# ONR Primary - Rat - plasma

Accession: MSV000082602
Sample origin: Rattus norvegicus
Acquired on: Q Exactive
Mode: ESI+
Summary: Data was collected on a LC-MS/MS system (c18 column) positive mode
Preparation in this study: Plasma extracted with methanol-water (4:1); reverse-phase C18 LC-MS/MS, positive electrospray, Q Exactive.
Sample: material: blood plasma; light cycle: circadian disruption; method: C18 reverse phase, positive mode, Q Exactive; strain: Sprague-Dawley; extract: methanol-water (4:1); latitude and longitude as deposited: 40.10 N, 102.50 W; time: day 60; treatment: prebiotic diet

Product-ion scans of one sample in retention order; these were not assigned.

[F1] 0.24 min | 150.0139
62.9821	83
80.9481	11
82.9451	43
100.0243	3
120.0032	100
121.0885	4
128.0192	7
150.0139	57

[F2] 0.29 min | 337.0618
61.9741	1
62.9821	4
70.0653	1
72.0809	2
80.9479	5
82.9450	1
120.0033	1
132.0031	18
134.0184	1
138.0525	7
140.0682	1
146.0187	5
160.0345	4
162.0501	2
164.0293	6
175.0452	9
178.0084	6
182.0422	2
189.0607	2
191.0769	1
203.0415	1
203.0765	16
204.0242	29
205.0283	1
216.8896	1
217.0558	7
221.0525	2
221.0873	6
233.0508	7
235.0670	2
247.0662	7
261.0455	3
265.0645	2
279.0558	18
293.0716	1
337.0613	100

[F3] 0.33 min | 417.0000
80.9480	10
135.0028	5
191.0406	5
191.0759	4
199.9907	28
226.0445	4
255.0327	12
300.9413	4
300.9774	4
323.0186	4
359.0457	5
381.0257	100

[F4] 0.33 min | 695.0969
133.0083	7
191.0402	9
269.0480	40
315.0799	13
337.0616	83
359.0436	100
359.8723	8
385.6557	8
394.1372	9
403.0066	12
517.4943	7
560.3569	9

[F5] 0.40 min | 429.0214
56.9652	7
164.0230	5
199.0752	7
217.0862	4
225.0547	20
243.0649	27
261.0770	6
269.0441	17
287.0546	54
305.0651	24
331.0444	100
332.0471	5
349.0563	6

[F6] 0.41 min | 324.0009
105.0425	5
107.0577	6
109.8928	3
112.0504	4
112.9295	6
129.9329	4
158.9592	14
165.9569	3
181.9512	11
182.9956	4
195.9671	5
196.9384	5
196.9985	14
198.9539	28
212.0155	4
212.9691	21
220.9986	6
238.0014	11
239.0093	22
251.9815	6
264.9877	100
265.9885	3
281.9919	5
282.9975	12
324.0017	22

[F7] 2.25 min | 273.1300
58.0656	25
77.0439	2
123.1169	3
273.1307	100

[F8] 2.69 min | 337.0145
116.9663	17
140.8307	11
141.9973	16
190.1220	100

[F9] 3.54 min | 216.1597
133.9271	29
143.1154	4
151.9375	100
198.1494	5

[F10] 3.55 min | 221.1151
59.0497	5
83.0718	5
84.9599	6
138.9589	8
156.9696	42
178.1218	7
221.1147	100

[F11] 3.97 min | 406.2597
51.9325	6
201.8634	8
239.2953	8
260.2003	77
406.2589	100

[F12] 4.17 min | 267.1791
56.9335	6
82.0733	6
83.0217	14
84.0810	17
85.9546	8
130.0866	9
138.1277	13
155.9412	7
204.1743	14
207.1467	13
220.9055	10
267.1787	100

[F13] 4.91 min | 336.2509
105.0699	33
209.1333	4
318.2426	16
336.2509	100

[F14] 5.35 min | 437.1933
238.0961	4
251.9484	7
259.9182	15
263.9496	17
361.4173	5
437.1934	100

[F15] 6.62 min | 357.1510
55.9350	4
72.9373	21
76.9874	4
90.9477	20
91.0541	5
97.1011	4
104.9589	4
108.9582	4
154.9787	4
178.9792	6
267.8951	4
320.2559	100
321.2579	24
355.1368	10
357.1510	52

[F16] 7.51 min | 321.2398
111.1109	5
246.8572	5
256.8416	22
274.8521	41
321.2399	100

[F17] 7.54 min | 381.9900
55.9348	51
71.9294	22
72.9373	60
81.8996	9
90.9477	64
108.9586	18
112.0994	55
113.9635	100
129.0475	45
131.9743	39
143.0814	19
145.0424	67
151.9767	12
212.8849	9
247.8804	10
302.0187	46
336.1572	19
336.8957	18

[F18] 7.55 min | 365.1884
70.9583	3
72.9373	4
90.9475	3
279.1037	15
281.1195	24
283.1346	12
297.1136	6
299.1296	24
301.1454	100
302.1483	7
319.1563	85
320.1589	6
324.1631	4
337.1672	7
342.1738	3

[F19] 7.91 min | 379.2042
293.1199	16
295.1354	24
297.1512	11
311.1330	3
313.1457	15
315.1610	100
316.1655	11
333.1721	52

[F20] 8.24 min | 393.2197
72.9373	4
90.9478	3
307.1349	21
309.1508	29
311.1659	20
325.1451	6
327.1614	21
329.1771	100
330.1799	7
347.1880	48
348.1920	3
352.1929	3
365.1983	4

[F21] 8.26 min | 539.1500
152.9287	3
226.8937	7
307.1353	6
309.1489	4
327.1613	7
329.1775	18
347.1876	11
419.1175	18
457.0980	18
475.1079	100
476.1102	12
493.1184	23

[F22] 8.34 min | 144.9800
62.9294	21
103.9555	11
121.9661	100
144.9821	3

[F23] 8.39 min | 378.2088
54.0614	4
177.1431	5
218.8693	10
278.1448	4
333.1534	8
335.1668	55
337.1823	100
353.1796	6
355.1930	82
356.1975	6
361.9301	5

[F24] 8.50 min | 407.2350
57.0407	4
75.0173	4
100.9879	5
321.1515	19
323.1647	40
325.1819	12
341.1780	21
343.1929	100
357.8711	5
361.2035	34

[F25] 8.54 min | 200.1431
70.9420	6
111.9683	100
129.9789	49
152.9950	4
170.1088	4
185.1324	14

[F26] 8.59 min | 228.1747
211.1259	4
228.1750	100

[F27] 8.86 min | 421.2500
54.0334	5
216.9519	5
259.1093	5
335.1666	12
337.1811	13
339.1995	23
355.1936	7
357.2087	100
375.2179	37

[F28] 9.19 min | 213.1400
90.9034	9
129.0477	6
131.9298	35
145.0429	10
148.9435	5
149.9404	100
167.9511	8
172.9562	6
195.1311	6
213.1415	37

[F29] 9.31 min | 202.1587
57.9978	4
111.9680	12
193.9971	6
202.1589	100

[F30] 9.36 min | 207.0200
115.9640	100
116.9715	4
133.9747	29
148.0869	3
165.1124	3
184.0014	12

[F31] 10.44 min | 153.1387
67.9431	4
88.0042	11
89.0020	18
98.0072	10
112.9053	5
126.0512	5
153.1386	100

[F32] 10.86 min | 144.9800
62.9295	19
103.9555	10
121.9661	100
144.9822	4

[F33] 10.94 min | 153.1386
80.9614	3
89.0021	15
89.0816	3
98.0074	5
117.9596	3
146.1661	3
153.1386	100

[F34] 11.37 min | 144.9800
62.9294	19
103.9555	10
121.9661	100
144.9819	3

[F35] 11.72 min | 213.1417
70.9679	2
113.0172	2
129.0478	29
131.0272	4
131.9296	15
145.0427	41
147.0221	3
149.9404	35
179.0999	6
195.1313	25
197.1104	10
213.1418	100

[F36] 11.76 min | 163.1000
62.9294	8
71.9295	4
72.9374	36
90.9477	15
108.9581	4
113.9637	100
121.9661	42
122.0712	9
125.9608	3
131.9742	50
138.9921	3
139.9766	17
140.0817	4
140.9907	15
163.0976	86

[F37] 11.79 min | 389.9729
62.9821	3
87.9771	7
90.9766	18
104.9921	10
130.9951	7
132.0032	78
146.0188	42
149.8992	16
169.9248	8
204.9407	19
218.9568	9
221.9438	3
222.9517	12
223.9612	9
246.9519	7
247.9827	3
251.9920	14
253.0234	16
261.9995	10
262.9470	4
264.9624	9
273.9616	39
279.0032	44
287.9764	9
291.9726	100
292.9742	3
301.9932	67
302.9954	3
304.9805	20
320.0043	3
321.9829	32
344.9764	7
345.9835	56
363.9936	3
389.9733	45
